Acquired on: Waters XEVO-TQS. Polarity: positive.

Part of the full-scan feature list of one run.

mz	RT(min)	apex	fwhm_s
145.176	6.30	1.3e8	387
760.265	6.30	1.3e8	37
760.201	6.30	1.3e8	41
760.393	6.30	1.3e8	16
760.329	6.30	1.3e8	37
759.945	6.30	1.3e8	43
760.009	6.30	1.3e8	45
760.137	6.30	1.3e8	43
760.073	6.30	1.3e8	43
604.412	6.34	1.3e8	104
604.476	6.34	1.3e8	102
603.580	6.37	1.3e8	106
604.924	6.37	1.3e8	100
605.052	6.37	1.3e8	100
604.540	6.37	1.3e8	102
604.604	6.37	1.3e8	100
604.668	6.37	1.3e8	102
604.732	6.37	1.3e8	102
144.344	6.37	1.3e8	232
605.180	6.41	1.3e8	98
605.245	6.41	1.3e8	33
605.308	6.41	1.3e8	29
605.116	6.41	1.3e8	98
603.516	6.41	1.3e8	100
604.796	6.41	1.3e8	100
604.860	6.41	1.3e8	102
604.988	6.41	1.3e8	100
645.056	6.44	1.3e8	24
645.120	6.44	1.3e8	22
645.184	6.44	1.3e8	22
645.248	6.44	1.3e8	20
645.312	6.44	1.3e8	22
644.992	6.44	1.3e8	22
644.736	6.44	1.3e8	20
644.800	6.44	1.3e8	20
644.864	6.44	1.3e8	20
644.928	6.44	1.3e8	20
605.372	6.44	1.3e8	29
645.376	6.47	1.3e8	16
644.608	6.47	1.3e8	16
644.672	6.47	1.3e8	20
605.437	6.47	1.3e8	24
605.500	6.47	1.3e8	16
605.629	6.47	1.3e8	14
605.564	6.51	1.3e8	14
146.712	6.51	1.3e8	228
145.176	6.54	1.3e8	387
655.873	6.61	1.3e8	10
655.937	6.61	1.3e8	10
656.000	6.61	1.3e8	10
656.065	6.61	1.3e8	10
656.129	6.61	1.3e8	10
655.745	6.61	1.3e8	10
655.808	6.61	1.3e8	10
656.193	6.61	1.3e8	10
699.588	6.61	1.3e8	6
699.652	6.61	1.3e8	8
699.716	6.61	1.3e8	8
656.257	6.61	1.3e8	10
612.093	6.61	1.3e8	10
612.157	6.61	1.3e8	10
744.968	6.61	1.3e8	6
744.328	6.61	1.3e8	8
744.392	6.61	1.3e8	8
744.456	6.61	1.3e8	8
744.520	6.61	1.3e8	6
744.584	6.61	1.3e8	8
744.648	6.61	1.3e8	6
744.712	6.61	1.3e8	6
744.776	6.61	1.3e8	6
744.840	6.61	1.3e8	6
744.904	6.61	1.3e8	6
700.356	6.61	1.3e8	6
699.780	6.61	1.3e8	8
699.972	6.61	1.3e8	8
700.036	6.61	1.3e8	10
700.100	6.61	1.3e8	8
700.164	6.61	1.3e8	10
700.228	6.61	1.3e8	8
700.292	6.61	1.3e8	8
744.264	6.61	1.3e8	10
743.688	6.61	1.3e8	8
743.752	6.61	1.3e8	10
743.816	6.61	1.3e8	10
743.880	6.61	1.3e8	8
743.624	6.61	1.3e8	8
743.944	6.61	1.3e8	10
744.008	6.61	1.3e8	10
744.072	6.61	1.3e8	10
744.136	6.61	1.3e8	10
744.200	6.61	1.3e8	10
469.170	6.61	1.3e8	8
469.234	6.61	1.3e8	8
490.995	6.61	1.3e8	8
491.059	6.61	1.3e8	8
491.187	6.61	1.3e8	8
491.251	6.61	1.3e8	8
612.029	6.61	1.3e8	10
788.555	6.61	1.3e8	16
788.619	6.61	1.3e8	12
